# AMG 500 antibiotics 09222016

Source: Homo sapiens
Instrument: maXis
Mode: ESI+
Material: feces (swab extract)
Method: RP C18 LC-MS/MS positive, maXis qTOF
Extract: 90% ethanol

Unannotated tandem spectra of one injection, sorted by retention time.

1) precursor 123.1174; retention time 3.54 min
79.0515,"0.095"
81.0719,"0.316"
95.0479,"0.132"
95.0844,"0.174"
113.9642,"0.107"
117.9599,"0.174"
123.1188,"1.000"

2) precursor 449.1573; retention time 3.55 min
199.0045,"0.064"
383.1022,"0.063"
405.1698,"0.109"
421.1354,"0.268"
423.1747,"0.106"
426.1386,"0.349"
442.1536,"0.116"
444.1511,"1.000"
445.1507,"0.183"
446.1578,"0.154"

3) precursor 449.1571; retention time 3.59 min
180.9969,"0.125"
329.1932,"0.101"
405.1666,"0.115"
421.1356,"0.467"
426.1406,"0.562"
427.1415,"0.110"
442.1559,"0.105"
444.1502,"1.000"
445.1527,"0.211"
446.1522,"0.168"

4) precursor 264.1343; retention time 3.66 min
105.0717,"0.697"
107.0874,"0.803"
113.9660,"0.818"
119.0857,"0.879"
173.9998,"0.651"
214.0969,"0.659"
223.1059,"0.735"
233.1043,"0.599"
241.1101,"0.939"
244.1186,"1.000"

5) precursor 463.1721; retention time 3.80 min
395.0959,"0.083"
397.1156,"0.081"
435.1510,"0.456"
440.1535,"0.362"
441.1536,"0.098"
458.1656,"1.000"
459.1675,"0.174"
460.1620,"0.164"
460.2594,"0.280"
461.2623,"0.136"

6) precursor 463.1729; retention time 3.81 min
435.1487,"0.335"
436.1555,"0.101"
437.1880,"0.087"
440.1569,"0.508"
441.1585,"0.083"
456.1761,"0.099"
458.1661,"1.000"
459.1707,"0.302"
460.1674,"0.183"
460.2612,"0.283"

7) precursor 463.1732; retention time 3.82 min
269.1895,"0.102"
435.1514,"0.552"
436.1547,"0.110"
440.1564,"0.382"
456.1699,"0.108"
458.1667,"1.000"
459.1695,"0.223"
460.1678,"0.146"
460.2631,"0.169"
461.2910,"0.100"

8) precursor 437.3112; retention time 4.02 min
177.1660,"0.049"
199.1699,"1.000"
200.1718,"0.124"
299.2594,"0.056"
379.2151,"0.072"

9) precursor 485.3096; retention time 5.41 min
121.1012,"0.006"
217.1085,"0.006"
231.0829,"0.030"
275.1110,"0.109"
276.1158,"0.007"
305.2447,"0.006"
427.3012,"0.025"
428.3046,"0.009"
483.3370,"0.008"
485.3095,"1.000"

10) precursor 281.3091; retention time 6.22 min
83.1025,"1.000"
95.1075,"0.749"
97.1218,"0.640"
109.1244,"0.718"
111.1400,"0.640"
125.1609,"0.486"
149.1655,"0.508"
161.1670,"0.501"
245.2817,"0.997"
263.2919,"0.542"

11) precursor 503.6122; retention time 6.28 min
79.0875,"0.162"
81.1049,"0.261"
83.1200,"0.396"
89.0979,"1.000"
95.1254,"0.226"
109.1469,"0.124"
133.1419,"0.574"
177.1905,"0.364"
239.2493,"0.155"
500.5811,"0.122"

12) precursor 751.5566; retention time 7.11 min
171.1389,"0.449"
199.1702,"0.965"
200.1737,"0.127"
227.2016,"1.000"
228.2047,"0.119"
255.2326,"0.418"
256.2357,"0.069"

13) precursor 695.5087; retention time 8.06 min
93.0709,"0.013"
171.1424,"0.021"
227.2003,"0.020"
309.2722,"0.022"
311.2893,"0.009"
393.3718,"0.023"
413.2636,"0.015"
414.3040,"0.023"
551.4000,"0.012"
695.5079,"1.000"

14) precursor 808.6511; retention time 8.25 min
171.1408,"0.056"
199.1692,"0.196"
227.2017,"0.270"
228.2077,"0.046"
255.2340,"0.219"
283.2631,"0.070"
309.2809,"0.154"
311.2962,"0.075"
806.6400,"0.064"
808.6501,"1.000"

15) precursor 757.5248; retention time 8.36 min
109.1032,"0.046"
197.0822,"0.056"
455.4638,"0.070"
497.3085,"0.055"
597.3914,"0.353"
598.3997,"0.102"
613.3902,"0.365"
614.3925,"0.105"
755.5322,"0.181"
757.5251,"1.000"

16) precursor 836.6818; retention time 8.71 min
227.2016,"0.578"
228.2050,"0.085"
255.2331,"0.106"
256.2383,"0.027"
283.2664,"0.182"
284.2683,"0.046"
309.2813,"0.295"
310.2820,"0.047"
834.6644,"0.147"
836.6831,"1.000"

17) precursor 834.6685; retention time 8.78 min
227.2011,"1.000"
228.2060,"0.203"
283.2662,"0.072"
309.2791,"0.688"
310.2825,"0.153"
834.6681,"0.559"

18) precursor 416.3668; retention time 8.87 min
122.0725,"0.044"
123.0810,"0.090"
150.0679,"0.184"
151.0761,"1.000"
152.0807,"0.113"
177.0922,"0.051"
191.1078,"0.159"
205.1241,"0.044"
416.3660,"0.867"

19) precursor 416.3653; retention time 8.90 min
123.0803,"0.041"
150.0688,"0.063"
151.0758,"0.598"
152.0805,"0.067"
177.0914,"0.051"
191.1079,"0.111"
205.1225,"0.038"
416.3654,"1.000"

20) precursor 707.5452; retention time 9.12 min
227.2043,"0.007"
286.1436,"0.011"
322.1688,"0.012"
350.1658,"0.011"
425.2906,"0.006"
462.2879,"0.014"
704.5528,"0.032"
704.6180,"0.007"
705.5630,"0.018"
707.5447,"1.000"

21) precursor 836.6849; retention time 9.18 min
227.2026,"0.336"
255.2348,"0.844"
256.2386,"0.122"
283.2653,"1.000"
284.2686,"0.150"
311.2968,"0.405"
312.2997,"0.084"
836.6836,"0.889"

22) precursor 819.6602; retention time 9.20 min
227.2027,"0.944"
228.2042,"0.128"
255.2335,"1.000"
256.2375,"0.179"
283.2650,"0.901"
284.2662,"0.169"
311.2954,"0.829"
312.3006,"0.175"

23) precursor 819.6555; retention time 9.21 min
227.2017,"1.000"
228.2027,"0.086"
255.2335,"0.475"
256.2334,"0.053"
283.2645,"0.653"
284.2670,"0.122"
311.2964,"0.959"
312.2991,"0.177"

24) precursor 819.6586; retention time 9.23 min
227.2017,"1.000"
228.2063,"0.194"
255.2326,"0.392"
283.2639,"0.437"
284.2652,"0.066"
311.2576,"0.046"
311.2953,"0.896"
312.3033,"0.139"

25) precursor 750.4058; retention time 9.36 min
219.0950,"0.094"
471.1511,"0.053"
473.1527,"0.043"
693.3444,"0.092"
709.3815,"1.000"
710.3823,"0.419"
711.3804,"0.373"
712.3838,"0.130"

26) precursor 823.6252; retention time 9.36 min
227.2048,"0.031"
230.1840,"0.029"
309.2771,"0.056"
311.2951,"0.043"
373.3193,"0.030"
542.3806,"0.033"
599.4261,"0.031"
820.6652,"0.038"
821.6915,"0.036"
823.6264,"1.000"

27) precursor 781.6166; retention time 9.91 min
283.2614,"0.021"
284.2628,"0.012"
285.2670,"0.015"
525.3798,"0.013"
777.6567,"0.009"
778.5187,"0.005"
781.6144,"1.000"

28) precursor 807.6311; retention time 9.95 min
264.2704,"0.014"
283.2662,"0.052"
284.2659,"0.017"
309.2794,"0.086"
310.2836,"0.013"
803.6739,"0.011"
804.6918,"0.088"
805.5192,"0.008"
805.7028,"0.034"
807.6310,"1.000"

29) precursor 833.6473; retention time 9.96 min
283.2669,"0.013"
297.2786,"0.006"
309.2760,"0.024"
310.2835,"0.020"
311.2780,"0.008"
551.3870,"0.014"
829.7012,"0.011"
830.7067,"0.025"
831.7175,"0.008"
833.6492,"1.000"

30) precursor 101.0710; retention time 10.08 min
100.0750,"0.203"
100.9509,"0.177"
101.0700,"1.000"
